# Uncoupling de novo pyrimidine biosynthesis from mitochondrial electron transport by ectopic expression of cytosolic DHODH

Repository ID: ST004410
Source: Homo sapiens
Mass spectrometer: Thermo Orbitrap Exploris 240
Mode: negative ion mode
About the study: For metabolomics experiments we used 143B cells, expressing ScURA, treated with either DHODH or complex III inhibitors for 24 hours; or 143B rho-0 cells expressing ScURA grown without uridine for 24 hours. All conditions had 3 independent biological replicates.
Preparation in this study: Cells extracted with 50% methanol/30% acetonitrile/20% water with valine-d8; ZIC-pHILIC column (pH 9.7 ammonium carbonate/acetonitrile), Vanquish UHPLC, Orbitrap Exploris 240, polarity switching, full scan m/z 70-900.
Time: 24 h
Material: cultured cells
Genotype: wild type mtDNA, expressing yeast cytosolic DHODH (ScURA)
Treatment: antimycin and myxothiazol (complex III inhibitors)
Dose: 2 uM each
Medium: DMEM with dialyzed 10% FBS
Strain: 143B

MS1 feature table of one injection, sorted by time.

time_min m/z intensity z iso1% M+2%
6.24 238.025 6.5e5 - - -
6.24 146.863 1.3e5 - - -
6.24 165.041 1.2e5 - - -
6.24 287.052 1.1e5 - - -
6.26 449.112 3.7e5 - - -
6.26 130.087 1.5e5 - - -
6.26 507.071 9.2e4 - - -
6.27 164.839 7.9e5 - - -
6.27 245.043 7.5e5 - - -
6.27 245.114 2.6e5 - - -
6.27 119.050 2.0e5 - - -
6.27 273.120 2.0e5 - - -
6.29 218.040 7.0e5 - - -
6.29 78.959 3.0e5 - - -
6.29 113.024 2.1e5 - - -
6.31 166.835 3.3e5 - - -
6.31 283.030 2.2e5 - - -
6.31 163.040 1.8e5 - - -
6.31 441.080 1.7e5 - - -
6.31 103.999 1.1e5 - - -
6.32 162.842 7.5e5 - - -
6.32 295.984 2.7e5 - - -
6.32 61.000 2.5e5 - - -
6.32 184.961 1.1e5 - - -
6.32 135.069 1.0e5 - - -
6.34 196.065 6.3e5 - - -
6.34 163.840 5.3e5 - - -
6.34 179.056 5.0e5 - - -
6.34 222.044 1.7e5 - - -
6.34 255.224 1.6e5 - - -
6.34 253.999 1.6e5 - - -
6.34 312.908 1.3e5 - - -
6.34 161.045 1.2e5 - - -
6.34 156.043 1.2e5 - - -
6.34 237.134 1.2e5 - - -
6.35 455.097 6.3e5 - - -
6.35 784.149 2.2e5 - - -
6.37 362.102 1.7e5 - - -
6.37 359.124 1.2e5 - - -
6.38 232.925 1.3e5 - - -
6.38 217.033 1.1e5 - - -
6.38 144.030 9.5e4 - - -
6.38 270.216 9.1e4 - - -
6.40 232.094 1.7e5 - - -
6.40 456.100 1.3e5 - - -
6.40 114.020 1.1e5 - - -
6.40 283.259 7.3e4 - - -
6.41 226.864 2.6e5 - - -
6.41 167.834 1.9e5 - - -
6.41 838.669 1.1e5 - - -
6.41 172.958 8.3e4 - - -
6.41 227.165 7.6e4 - - -
6.45 63.808 7.8e4 - - -
6.46 89.024 1.7e6 - - -
6.46 156.946 1.3e5 - - -
6.46 837.340 1.2e5 - - -
6.46 175.072 1.1e5 - - -
6.46 153.221 6.0e4 - - -
6.48 112.987 1.2e5 - - -
6.48 517.989 8.8e4 - - -
6.48 379.082 6.2e4 - - -
6.48 169.123 6.1e4 - - -
6.49 135.030 5.6e5 - - -
6.51 197.808 1.3e6 1 11 -
6.51 195.811 1.1e6 - - -
6.51 136.892 3.1e5 - - -
6.51 466.970 9.0e4 - - -
6.51 146.863 5.5e4 - - -
6.52 695.998 2.2e5 - - -
6.52 200.806 1.7e5 - - -
6.52 839.337 1.5e5 - - -
6.52 89.043 1.2e5 - - -
6.52 129.092 7.7e4 - - -
6.54 193.979 1.8e5 - - -
6.54 185.082 1.2e5 - - -
6.55 96.972 1.6e5 - - -
6.55 801.339 1.2e5 - - -
6.55 202.083 1.1e5 - - -
6.55 146.025 7.6e4 - - -
6.55 97.029 7.4e4 - - -
6.55 281.161 5.6e4 - - -
6.57 217.048 1.0e6 - - -
6.57 499.656 1.5e5 - - -
6.57 640.998 1.3e5 - - -
6.57 839.005 1.1e5 - - -
6.57 783.671 1.0e5 - - -
6.57 102.056 7.8e4 - - -
6.58 255.224 1.3e5 - - -
6.58 552.659 1.1e5 - - -
6.58 444.973 6.4e4 - - -
6.60 164.840 3.4e5 - - -
6.60 288.877 1.0e5 - - -
6.60 290.088 8.6e4 - - -
6.62 658.665 1.1e5 - - -
6.62 430.992 7.3e4 - - -
6.62 765.337 6.6e4 - - -
6.63 87.009 1.0e6 - - -
6.63 642.995 1.3e5 - - -
6.63 500.987 1.2e5 - - -
6.63 329.482 8.6e4 - - -
6.63 640.332 8.3e4 - - -
6.63 127.040 7.9e4 - - -
6.63 114.020 7.8e4 - - -
6.63 516.991 5.5e4 - - -
6.65 164.039 3.6e5 - - -
6.65 498.324 1.2e5 - - -
6.65 117.056 9.3e4 - - -
6.65 63.808 7.6e4 - - -
6.66 60.995 3.9e5 - - -
6.66 281.078 3.7e5 - - -
6.66 694.667 1.6e5 - - -
6.66 289.070 1.4e5 - - -
6.66 287.052 1.3e5 - - -
6.66 161.057 7.8e4 - - -
6.66 96.009 7.2e4 - - -
6.68 68.996 1.4e6 - - -
6.68 117.019 9.0e5 - - -
6.68 233.078 2.9e5 - - -
6.68 695.332 2.6e5 - - -
6.68 154.087 8.0e4 - - -
6.68 144.030 7.3e4 - - -
6.69 164.039 6.3e5 - - -
6.69 181.072 3.5e5 - - -
6.69 273.120 2.6e5 - - -
6.69 836.674 1.6e5 - - -
6.69 786.999 1.4e5 - - -
6.69 237.134 1.3e5 - - -
6.69 641.663 1.2e5 - - -
6.69 200.174 7.7e4 - - -
6.71 463.987 8.0e4 - - -
6.71 311.296 6.7e4 - - -
6.71 220.049 6.7e4 - - -
6.71 89.043 6.4e4 - - -
6.71 123.009 4.8e4 - - -
6.72 255.242 1.4e5 - - -
6.72 697.995 8.1e4 - - -
6.74 70.946 1.5e6 - - -
6.74 164.840 4.2e5 - - -
6.74 61.000 2.0e5 - - -
6.74 307.205 1.2e5 - - -
6.74 782.339 9.9e4 - - -
6.74 100.004 7.6e4 - - -
6.74 61.003 6.1e4 - - -
6.74 241.181 6.0e4 - - -
6.74 128.892 5.6e4 - - -
6.76 162.982 1.2e6 - - -
6.76 134.895 6.3e5 - - -
6.76 197.808 3.1e5 - - -
6.76 838.006 2.9e5 - - -
6.76 136.892 2.6e5 - - -
6.76 129.019 1.5e5 - - -
6.76 330.481 1.2e5 - - -
6.76 211.001 9.2e4 - - -
6.76 141.056 6.7e4 - - -
6.77 498.990 1.4e5 - - -
6.77 835.343 1.2e5 - - -
6.77 659.331 1.1e5 - - -
6.77 768.000 8.9e4 - - -
6.77 587.329 7.2e4 - - -
6.77 841.003 6.5e4 - - -
6.79 72.943 1.4e6 - - -
6.79 112.999 3.3e5 - - -
6.79 286.880 1.5e5 - - -
6.79 784.337 1.4e5 - - -
6.79 801.339 1.2e5 - - -
6.79 605.662 8.8e4 - - -
6.79 215.092 4.9e4 - - -
6.80 783.005 2.0e5 - - -
6.80 466.969 1.2e5 - - -
6.80 497.658 9.7e4 - - -
6.80 551.993 9.6e4 - - -
6.80 445.987 7.3e4 - - -
6.80 427.653 6.0e4 - - -
6.82 165.041 1.9e5 - - -
6.82 640.998 7.4e4 - - -
6.82 127.040 6.2e4 - - -
6.83 87.009 1.0e6 - - -
6.83 164.840 2.6e5 - - -
6.83 838.671 1.9e5 - - -
6.83 192.051 1.9e5 - - -
6.83 696.664 1.7e5 - - -
6.83 191.067 1.1e5 - - -
6.83 383.484 9.0e4 - - -
6.83 125.946 8.5e4 - - -
6.83 252.055 7.0e4 - - -
6.83 277.104 5.4e4 - - -
6.83 115.076 5.3e4 - - -
6.83 189.077 4.4e4 - - -
6.85 333.220 1.3e5 - - -
6.85 211.084 1.2e5 - - -
6.85 144.970 1.1e5 - - -
6.85 658.665 1.0e5 - - -
6.85 678.996 9.9e4 - - -
6.85 731.333 8.1e4 - - -
6.85 490.489 7.9e4 - - -
6.85 179.056 7.8e4 - - -
6.85 123.949 5.3e4 - - -
6.87 117.019 1.4e6 - - -
6.87 292.213 2.6e5 - - -
6.87 145.051 2.5e5 - - -
